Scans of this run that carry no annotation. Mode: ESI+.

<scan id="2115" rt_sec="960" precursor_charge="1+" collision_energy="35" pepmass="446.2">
<mz>428.4 427.3 331.1 330.2 218.2 217.2</mz>
<ab>0.07 0.34 0.17 1.00 0.02 0.23</ab>
</scan>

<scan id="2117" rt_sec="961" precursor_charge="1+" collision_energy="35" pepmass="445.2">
<mz>428.4 427.3 331.3 330.1 302.2 285.1 229.2 217.1</mz>
<ab>0.04 0.33 0.07 1.00 0.03 0.03 0.02 0.21</ab>
</scan>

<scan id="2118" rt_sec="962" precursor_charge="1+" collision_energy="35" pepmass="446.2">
<mz>428.2 427.2 331.1 330.2 229.1 218.2 217.2</mz>
<ab>0.07 0.33 0.16 1.00 0.03 0.02 0.23</ab>
</scan>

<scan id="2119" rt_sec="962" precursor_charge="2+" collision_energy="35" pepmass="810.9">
<mz>1221.6 1165.6 1164.5 1066.6 1065.5 788.1 737.2 736.4 723.0 722.4 681.1 680.1 666.6 665.9</mz>
<ab>0.15 0.15 0.36 0.11 0.13 0.28 0.86 1.00 0.17 0.13 0.12 0.93 0.15 0.12</ab>
</scan>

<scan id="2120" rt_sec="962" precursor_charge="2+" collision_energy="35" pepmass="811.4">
<mz>1222.7 1221.6 1165.7 1164.7 1065.5 793.3 788.1 737.5 736.6 722.7 680.5 679.9 666.6 665.9</mz>
<ab>0.06 0.08 0.11 0.21 0.07 0.08 0.23 0.25 1.00 0.17 0.30 0.32 0.10 0.08</ab>
</scan>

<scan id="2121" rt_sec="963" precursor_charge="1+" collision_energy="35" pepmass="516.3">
<mz>498.3 402.3 401.2 383.2 373.2 356.1 217.2</mz>
<ab>0.08 0.15 1.00 0.11 0.02 0.02 0.05</ab>
</scan>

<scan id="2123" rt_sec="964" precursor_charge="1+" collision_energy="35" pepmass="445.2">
<mz>428.3 427.3 331.2 330.1 229.1 217.2</mz>
<ab>0.05 0.34 0.10 1.00 0.03 0.20</ab>
</scan>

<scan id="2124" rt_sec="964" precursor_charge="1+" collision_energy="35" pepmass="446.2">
<mz>428.4 427.3 331.2 330.1 217.2</mz>
<ab>0.07 0.34 0.16 1.00 0.24</ab>
</scan>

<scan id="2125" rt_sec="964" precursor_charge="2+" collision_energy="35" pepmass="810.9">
<mz>1222.6 1221.7 1165.5 1164.7 1065.5 793.4 788.1 737.1 736.5 727.6 722.7 681.1 680.1 666.1</mz>
<ab>0.11 0.13 0.18 0.25 0.17 0.11 0.27 0.75 1.00 0.10 0.25 0.17 0.93 0.26</ab>
</scan>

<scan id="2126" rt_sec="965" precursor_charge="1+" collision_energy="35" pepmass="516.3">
<mz>498.4 402.1 401.2 383.2 373.2 356.3 217.2</mz>
<ab>0.07 0.14 1.00 0.14 0.03 0.02 0.03</ab>
</scan>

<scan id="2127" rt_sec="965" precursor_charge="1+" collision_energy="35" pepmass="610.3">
<mz>578.4 577.3 450.3 449.3 448.3 436.2 398.3 397.3 396.5 368.4 366.3 365.3 236.2 195.2</mz>
<ab>0.08 0.25 0.05 0.21 1.00 0.13 0.25 0.93 0.10 0.09 0.05 0.12 0.08 0.16</ab>
</scan>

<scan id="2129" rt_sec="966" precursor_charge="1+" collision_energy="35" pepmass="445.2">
<mz>428.4 427.3 331.1 330.1 302.1 285.1 229.0 217.2</mz>
<ab>0.04 0.34 0.08 1.00 0.03 0.02 0.04 0.23</ab>
</scan>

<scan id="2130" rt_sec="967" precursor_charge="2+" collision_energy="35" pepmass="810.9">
<mz>1221.6 1165.6 1164.6 1066.6 1065.5 793.2 788.7 787.9 737.5 736.6 722.6 680.5 679.9 666.1</mz>
<ab>0.06 0.08 0.15 0.06 0.06 0.05 0.12 0.09 0.20 1.00 0.14 0.33 0.31 0.14</ab>
</scan>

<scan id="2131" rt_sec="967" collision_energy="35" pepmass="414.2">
<mz>396.9 379.0</mz>
<ab>1.00 0.39</ab>
</scan>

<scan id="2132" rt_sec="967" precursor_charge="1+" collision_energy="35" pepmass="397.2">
<mz>379.1 361.0</mz>
<ab>1.00 0.06</ab>
</scan>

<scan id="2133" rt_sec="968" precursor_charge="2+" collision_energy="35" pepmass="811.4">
<mz>1222.6 1221.7 1165.6 1164.6 1065.6 994.5 793.5 788.2 737.6 736.6 722.7 680.6 679.9 666.1</mz>
<ab>0.06 0.09 0.10 0.20 0.07 0.06 0.13 0.12 0.23 1.00 0.12 0.27 0.30 0.13</ab>
</scan>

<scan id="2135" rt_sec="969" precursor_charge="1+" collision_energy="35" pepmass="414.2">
<mz>396.9 379.0</mz>
<ab>1.00 0.35</ab>
</scan>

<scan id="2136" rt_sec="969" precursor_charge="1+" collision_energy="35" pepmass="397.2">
<mz>380.2 379.1 378.4 361.0 279.2</mz>
<ab>0.03 1.00 0.09 0.09 0.04</ab>
</scan>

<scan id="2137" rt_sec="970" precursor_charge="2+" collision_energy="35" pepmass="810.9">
<mz>1221.7 1165.7 1164.6 1066.5 1065.5 793.6 788.2 737.5 736.6 727.7 722.7 680.9 680.1 666.0</mz>
<ab>0.08 0.10 0.20 0.06 0.07 0.09 0.12 0.10 1.00 0.08 0.17 0.07 0.60 0.15</ab>
</scan>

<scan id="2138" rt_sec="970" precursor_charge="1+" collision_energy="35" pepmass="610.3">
<mz>592.6 578.3 577.4 450.4 449.3 448.2 436.2 398.3 397.3 396.6 368.2 365.2 236.2 195.2</mz>
<ab>0.04 0.10 0.21 0.04 0.21 1.00 0.14 0.23 0.96 0.12 0.12 0.15 0.08 0.16</ab>
</scan>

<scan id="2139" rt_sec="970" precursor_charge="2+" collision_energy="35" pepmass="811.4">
<mz>1221.6 1165.6 1164.6 1065.6 788.7 787.9 737.6 736.7 727.9 722.7 680.6 679.8 666.4 665.8</mz>
<ab>0.08 0.11 0.19 0.07 0.09 0.07 0.24 1.00 0.06 0.14 0.28 0.34 0.08 0.07</ab>
</scan>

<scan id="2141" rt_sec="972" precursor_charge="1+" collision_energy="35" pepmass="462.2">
<mz>444.9 444.1 427.0 426.2 265.1</mz>
<ab>0.36 0.03 0.70 0.26 1.00</ab>
</scan>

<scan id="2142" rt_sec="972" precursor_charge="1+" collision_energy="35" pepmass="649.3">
<mz>359.1 358.2 341.2 205.1 188.1</mz>
<ab>0.07 0.39 0.02 1.00 0.36</ab>
</scan>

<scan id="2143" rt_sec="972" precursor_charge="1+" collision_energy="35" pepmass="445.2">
<mz>428.3 427.4 426.7 415.8 409.1 331.2 330.2 329.5 302.3 265.2 247.1 229.2 217.2</mz>
<ab>0.05 0.36 0.31 0.02 0.02 0.13 1.00 0.06 0.03 0.56 0.04 0.02 0.23</ab>
</scan>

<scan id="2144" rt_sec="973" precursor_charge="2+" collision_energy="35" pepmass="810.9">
<mz>1222.6 1221.6 1165.6 1164.6 793.1 788.6 787.9 737.5 736.6 727.7 722.7 681.1 680.1 666.1</mz>
<ab>0.07 0.10 0.12 0.20 0.08 0.12 0.14 0.27 1.00 0.06 0.17 0.15 0.62 0.18</ab>
</scan>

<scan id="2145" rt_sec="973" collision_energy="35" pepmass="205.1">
<mz>189.1 188.1</mz>
<ab>0.11 1.00</ab>
</scan>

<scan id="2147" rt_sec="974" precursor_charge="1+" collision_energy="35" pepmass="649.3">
<mz>359.3 358.2 205.1 188.1</mz>
<ab>0.02 0.15 1.00 0.37</ab>
</scan>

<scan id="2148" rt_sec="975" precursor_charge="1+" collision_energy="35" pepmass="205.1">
<mz>189.1 188.1</mz>
<ab>0.10 1.00</ab>
</scan>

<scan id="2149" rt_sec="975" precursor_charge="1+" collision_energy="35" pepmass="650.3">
<mz>358.3 206.2 205.1 189.2 188.2</mz>
<ab>0.02 0.08 1.00 0.04 0.39</ab>
</scan>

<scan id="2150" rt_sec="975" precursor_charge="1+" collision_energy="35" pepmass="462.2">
<mz>444.8 443.7 426.8 426.1 425.1 265.1 247.2</mz>
<ab>0.39 0.03 0.80 0.15 0.03 1.00 0.03</ab>
</scan>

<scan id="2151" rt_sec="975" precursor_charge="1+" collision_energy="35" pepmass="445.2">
<mz>428.3 427.1 426.5 342.5 331.2 330.1 306.2 282.3 265.2 247.5 233.2 229.0 217.3 161.2</mz>
<ab>0.06 0.58 0.20 0.03 0.12 1.00 0.04 0.03 0.99 0.03 0.03 0.06 0.13 0.03</ab>
</scan>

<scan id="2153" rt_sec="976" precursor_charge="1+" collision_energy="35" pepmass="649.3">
<mz>359.3 358.2 205.2 188.2</mz>
<ab>0.03 0.14 1.00 0.42</ab>
</scan>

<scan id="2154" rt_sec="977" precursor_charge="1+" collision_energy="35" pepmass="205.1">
<mz>189.1 188.1</mz>
<ab>0.10 1.00</ab>
</scan>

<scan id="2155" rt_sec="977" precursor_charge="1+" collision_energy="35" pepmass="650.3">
<mz>359.2 206.2 205.1 189.2 188.1</mz>
<ab>0.02 0.07 1.00 0.03 0.39</ab>
</scan>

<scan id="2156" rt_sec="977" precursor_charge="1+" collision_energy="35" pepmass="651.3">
<mz>207.2 206.1 205.1 189.1 188.1</mz>
<ab>0.03 0.42 1.00 0.20 0.38</ab>
</scan>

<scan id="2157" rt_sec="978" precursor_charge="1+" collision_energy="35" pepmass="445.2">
<mz>428.3 426.9 385.2 331.1 330.2 329.5 265.2 260.4 247.0 245.5 229.3 217.1 205.0 188.2</mz>
<ab>0.20 0.59 0.05 0.06 1.00 0.10 0.34 0.05 0.05 0.05 0.08 0.14 0.13 0.06</ab>
</scan>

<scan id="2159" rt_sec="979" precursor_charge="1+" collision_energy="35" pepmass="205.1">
<mz>189.1 188.1</mz>
<ab>0.09 1.00</ab>
</scan>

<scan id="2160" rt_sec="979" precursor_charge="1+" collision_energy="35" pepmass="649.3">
<mz>478.3 359.3 358.2 341.1 205.1 188.1</mz>
<ab>0.04 0.05 0.21 0.02 1.00 0.35</ab>
</scan>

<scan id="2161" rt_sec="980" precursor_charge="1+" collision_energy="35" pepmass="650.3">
<mz>359.2 358.2 206.2 205.1 189.2 188.1</mz>
<ab>0.06 0.05 0.11 1.00 0.04 0.36</ab>
</scan>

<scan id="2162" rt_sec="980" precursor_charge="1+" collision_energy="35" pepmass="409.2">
<mz>205.1 188.1 146.1</mz>
<ab>1.00 0.35 0.03</ab>
</scan>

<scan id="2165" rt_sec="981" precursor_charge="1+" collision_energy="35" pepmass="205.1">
<mz>189.1 188.1</mz>
<ab>0.11 1.00</ab>
</scan>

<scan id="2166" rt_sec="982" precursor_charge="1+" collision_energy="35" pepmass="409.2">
<mz>205.1 188.2 146.1</mz>
<ab>1.00 0.34 0.03</ab>
</scan>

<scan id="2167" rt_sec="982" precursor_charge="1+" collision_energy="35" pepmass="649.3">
<mz>479.4 478.2 359.2 358.2 341.2 340.2 316.2 205.1 188.2</mz>
<ab>0.04 0.17 0.11 0.59 0.06 0.02 0.06 1.00 0.41</ab>
</scan>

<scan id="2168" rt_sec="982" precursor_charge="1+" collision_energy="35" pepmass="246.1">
<mz>239.1 229.4 228.5 218.1 217.1 216.1 204.0 202.1 201.1 200.2 184.3 171.2 141.2 113.1</mz>
<ab>0.71 0.70 1.00 0.50 0.39 0.27 0.83 0.39 0.40 0.29 0.30 0.52 0.27 0.28</ab>
</scan>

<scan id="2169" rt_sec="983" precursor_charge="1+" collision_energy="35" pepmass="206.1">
<mz>189.1 188.1</mz>
<ab>0.12 1.00</ab>
</scan>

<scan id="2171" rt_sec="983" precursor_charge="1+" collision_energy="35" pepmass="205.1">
<mz>189.1 188.1</mz>
<ab>0.11 1.00</ab>
</scan>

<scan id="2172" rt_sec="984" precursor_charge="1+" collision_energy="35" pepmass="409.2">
<mz>205.1 188.1 146.2</mz>
<ab>1.00 0.37 0.03</ab>
</scan>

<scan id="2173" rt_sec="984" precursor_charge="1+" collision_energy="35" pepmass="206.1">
<mz>189.1 188.1</mz>
<ab>0.11 1.00</ab>
</scan>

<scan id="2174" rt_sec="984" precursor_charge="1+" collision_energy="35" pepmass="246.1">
<mz>229.2 228.4 227.3 218.0 217.0 204.1 203.0 201.1 200.3 186.2 182.9 181.3 175.2 113.1</mz>
<ab>0.76 1.00 0.85 0.99 0.36 0.55 0.58 0.46 0.61 0.23 0.33 0.27 0.21 0.21</ab>
</scan>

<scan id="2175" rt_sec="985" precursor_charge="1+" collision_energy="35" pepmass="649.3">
<mz>630.3 612.6 479.3 478.2 461.2 359.3 358.2 341.2 327.1 326.3 316.2 205.1 196.2 188.2</mz>
<ab>0.09 0.08 0.23 0.97 0.08 0.17 0.76 0.07 0.07 0.18 0.35 1.00 0.08 0.44</ab>
</scan>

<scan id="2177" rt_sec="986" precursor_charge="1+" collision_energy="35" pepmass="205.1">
<mz>189.1 188.1</mz>
<ab>0.10 1.00</ab>
</scan>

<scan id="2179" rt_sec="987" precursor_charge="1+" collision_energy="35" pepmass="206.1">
<mz>189.1 188.1</mz>
<ab>0.11 1.00</ab>
</scan>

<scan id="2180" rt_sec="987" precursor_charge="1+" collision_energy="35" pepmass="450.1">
<mz>289.2 288.1 287.1</mz>
<ab>0.02 0.16 1.00</ab>
</scan>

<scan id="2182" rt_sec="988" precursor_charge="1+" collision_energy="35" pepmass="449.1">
<mz>288.1 287.2</mz>
<ab>0.14 1.00</ab>
</scan>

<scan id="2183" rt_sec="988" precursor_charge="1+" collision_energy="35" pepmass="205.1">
<mz>189.1 188.1</mz>
<ab>0.10 1.00</ab>
</scan>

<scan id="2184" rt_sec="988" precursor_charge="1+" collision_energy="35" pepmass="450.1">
<mz>289.1 288.2 287.1</mz>
<ab>0.02 0.15 1.00</ab>
</scan>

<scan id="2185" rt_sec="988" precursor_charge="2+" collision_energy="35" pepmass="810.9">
<mz>1222.6 1221.6 1165.6 1164.6 1065.6 793.6 788.1 737.6 736.6 727.9 722.7 681.2 680.1 666.1</mz>
<ab>0.06 0.09 0.10 0.17 0.08 0.08 0.13 0.21 1.00 0.07 0.12 0.14 0.51 0.20</ab>
</scan>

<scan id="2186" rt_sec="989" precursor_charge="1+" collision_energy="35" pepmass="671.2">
<mz>659.8 653.3 624.5 588.5 546.0 467.2 449.6 448.9 438.3 305.3 289.3 287.3 205.2 188.2</mz>
<ab>0.06 0.07 0.03 0.03 0.08 0.48 0.03 0.05 0.05 0.13 0.06 0.04 1.00 0.14</ab>
</scan>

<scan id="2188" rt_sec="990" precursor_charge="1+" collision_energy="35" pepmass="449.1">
<mz>288.1 287.2</mz>
<ab>0.16 1.00</ab>
</scan>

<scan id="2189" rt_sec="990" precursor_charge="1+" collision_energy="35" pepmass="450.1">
<mz>289.3 288.2 287.1</mz>
<ab>0.02 0.15 1.00</ab>
</scan>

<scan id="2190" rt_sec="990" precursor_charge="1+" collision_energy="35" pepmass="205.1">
<mz>189.1 188.1 186.0</mz>
<ab>0.11 1.00 0.02</ab>
</scan>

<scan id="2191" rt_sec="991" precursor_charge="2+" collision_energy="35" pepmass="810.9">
<mz>1221.6 1165.5 1164.5 1065.6 793.3 788.6 788.0 737.6 736.6 722.6 680.5 679.9 666.5 665.9</mz>
<ab>0.08 0.14 0.20 0.08 0.09 0.12 0.11 0.18 1.00 0.20 0.36 0.39 0.13 0.08</ab>
</scan>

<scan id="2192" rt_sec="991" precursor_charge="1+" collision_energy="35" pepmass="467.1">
<mz>449.1 431.1 413.2 329.1 306.2 305.1 303.2 289.1 288.2 287.2 277.1 155.1 151.0 139.2</mz>
<ab>0.09 0.04 0.03 0.05 0.05 1.00 0.13 0.11 0.03 0.15 0.06 0.02 0.04 0.04</ab>
</scan>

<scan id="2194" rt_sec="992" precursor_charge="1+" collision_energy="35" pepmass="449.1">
<mz>288.2 287.1</mz>
<ab>0.15 1.00</ab>
</scan>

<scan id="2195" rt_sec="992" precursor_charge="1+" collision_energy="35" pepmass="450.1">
<mz>289.1 288.2 287.1</mz>
<ab>0.02 0.15 1.00</ab>
</scan>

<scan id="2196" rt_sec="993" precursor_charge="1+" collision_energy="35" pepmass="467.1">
<mz>449.2 431.1 413.2 329.0 306.2 305.1 303.2 289.1 288.3 287.1 277.2 151.0 139.2</mz>
<ab>0.08 0.05 0.03 0.05 0.07 1.00 0.12 0.09 0.02 0.15 0.06 0.03 0.03</ab>
</scan>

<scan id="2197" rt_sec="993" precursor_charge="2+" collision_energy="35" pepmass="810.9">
<mz>1165.6 1164.6 1066.5 1065.6 994.5 793.3 788.1 737.2 736.4 727.7 722.6 681.1 680.2 666.2</mz>
<ab>0.17 0.23 0.10 0.14 0.11 0.12 0.23 0.87 1.00 0.12 0.23 0.14 0.84 0.23</ab>
</scan>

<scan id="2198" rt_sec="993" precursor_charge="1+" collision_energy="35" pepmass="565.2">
<mz>433.2</mz>
<ab>1.00</ab>
</scan>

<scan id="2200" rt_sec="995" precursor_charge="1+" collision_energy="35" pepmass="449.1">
<mz>288.1 287.1</mz>
<ab>0.16 1.00</ab>
</scan>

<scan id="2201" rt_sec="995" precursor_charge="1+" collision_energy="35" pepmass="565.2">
<mz>433.1 307.1</mz>
<ab>1.00 0.03</ab>
</scan>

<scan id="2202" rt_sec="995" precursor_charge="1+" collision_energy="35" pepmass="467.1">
<mz>449.1 431.2 413.0 329.1 306.1 305.1 303.1 289.1 288.1 287.1 277.3 151.2 139.1</mz>
<ab>0.07 0.04 0.02 0.06 0.09 1.00 0.08 0.10 0.03 0.14 0.05 0.03 0.03</ab>
</scan>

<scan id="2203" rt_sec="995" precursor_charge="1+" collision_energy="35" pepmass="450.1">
<mz>289.2 288.1 287.1</mz>
<ab>0.02 0.16 1.00</ab>
</scan>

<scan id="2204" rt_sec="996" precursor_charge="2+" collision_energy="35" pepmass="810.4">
<mz>1222.6 1221.7 1165.5 1164.5 1065.6 793.2 789.1 788.2 737.2 736.4 722.7 680.7 679.9 666.1</mz>
<ab>0.08 0.13 0.17 0.32 0.16 0.15 0.09 0.30 0.79 1.00 0.29 0.60 0.66 0.31</ab>
</scan>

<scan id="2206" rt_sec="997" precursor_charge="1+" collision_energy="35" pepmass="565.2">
<mz>433.1</mz>
<ab>1.00</ab>
</scan>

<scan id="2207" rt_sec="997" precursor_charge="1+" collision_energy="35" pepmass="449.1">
<mz>288.1 287.1</mz>
<ab>0.15 1.00</ab>
</scan>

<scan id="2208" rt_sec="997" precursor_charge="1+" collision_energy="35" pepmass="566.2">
<mz>434.1 433.1</mz>
<ab>0.14 1.00</ab>
</scan>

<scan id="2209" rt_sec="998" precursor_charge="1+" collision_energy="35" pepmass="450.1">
<mz>288.1 287.1</mz>
<ab>0.15 1.00</ab>
</scan>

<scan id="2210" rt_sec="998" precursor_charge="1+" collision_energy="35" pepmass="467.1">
<mz>449.1 431.2 371.2 347.0 329.1 317.2 306.1 305.2 304.5 303.2 289.2 287.1 277.2 139.2</mz>
<ab>0.15 0.07 0.04 0.03 0.06 0.03 0.11 1.00 0.14 0.20 0.08 0.17 0.07 0.07</ab>
</scan>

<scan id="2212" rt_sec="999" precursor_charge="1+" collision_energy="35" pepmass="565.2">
<mz>433.1</mz>
<ab>1.00</ab>
</scan>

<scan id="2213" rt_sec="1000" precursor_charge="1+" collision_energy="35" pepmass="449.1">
<mz>288.1 287.1</mz>
<ab>0.12 1.00</ab>
</scan>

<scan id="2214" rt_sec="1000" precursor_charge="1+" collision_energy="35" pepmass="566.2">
<mz>434.1 433.1 307.0</mz>
<ab>0.15 1.00 0.03</ab>
</scan>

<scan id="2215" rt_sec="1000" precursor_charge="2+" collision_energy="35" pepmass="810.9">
<mz>1222.7 1221.6 1165.6 1164.6 1066.6 1065.5 793.3 788.2 737.6 736.6 722.6 681.0 680.1 666.1</mz>
<ab>0.05 0.10 0.10 0.21 0.06 0.08 0.08 0.18 0.21 1.00 0.19 0.11 0.64 0.15</ab>
</scan>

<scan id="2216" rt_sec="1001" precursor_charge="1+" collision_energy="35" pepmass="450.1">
<mz>289.2 288.1 287.1</mz>
<ab>0.02 0.14 1.00</ab>
</scan>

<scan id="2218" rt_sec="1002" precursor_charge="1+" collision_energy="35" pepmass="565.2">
<mz>434.1 433.1</mz>
<ab>0.02 1.00</ab>
</scan>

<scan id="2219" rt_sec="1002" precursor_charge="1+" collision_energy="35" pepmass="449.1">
<mz>288.3 287.2</mz>
<ab>0.14 1.00</ab>
</scan>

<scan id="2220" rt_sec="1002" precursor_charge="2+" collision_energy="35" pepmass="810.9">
<mz>1222.6 1221.7 1165.6 1164.5 1066.5 1065.5 788.2 737.6 736.6 727.9 722.7 681.0 680.1 666.2</mz>
<ab>0.06 0.07 0.11 0.19 0.04 0.07 0.16 0.21 1.00 0.06 0.17 0.13 0.54 0.13</ab>
</scan>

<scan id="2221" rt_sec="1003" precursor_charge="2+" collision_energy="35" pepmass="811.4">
<mz>1221.7 1165.6 1164.6 1065.7 793.2 788.1 737.5 736.6 727.6 722.7 681.0 680.1 666.9 666.1</mz>
<ab>0.10 0.14 0.17 0.08 0.07 0.18 0.27 1.00 0.06 0.12 0.10 0.54 0.05 0.11</ab>
</scan>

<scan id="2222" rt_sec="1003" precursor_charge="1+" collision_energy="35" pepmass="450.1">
<mz>289.1 288.1 287.1</mz>
<ab>0.02 0.15 1.00</ab>
</scan>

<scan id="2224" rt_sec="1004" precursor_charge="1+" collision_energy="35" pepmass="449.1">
<mz>288.1 287.1</mz>
<ab>0.15 1.00</ab>
</scan>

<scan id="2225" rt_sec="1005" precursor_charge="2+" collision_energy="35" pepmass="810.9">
<mz>1221.6 1165.6 1164.6 1065.6 793.7 788.7 787.9 737.6 736.7 727.9 722.6 680.5 679.8 666.1</mz>
<ab>0.09 0.12 0.19 0.09 0.07 0.11 0.11 0.18 1.00 0.06 0.15 0.33 0.26 0.16</ab>
</scan>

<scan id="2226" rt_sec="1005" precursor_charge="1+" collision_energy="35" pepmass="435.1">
<mz>418.1 417.1 407.0 390.2 389.2 297.2 287.2</mz>
<ab>0.17 1.00 0.04 0.10 0.50 0.09 0.02</ab>
</scan>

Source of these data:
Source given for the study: Glycine max
Acquired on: LTQ-FT (Thermo Fisher Scientific)
Sample: tissue: green seed; cultivar: Tanbakuro; organism: Glycine max
Study: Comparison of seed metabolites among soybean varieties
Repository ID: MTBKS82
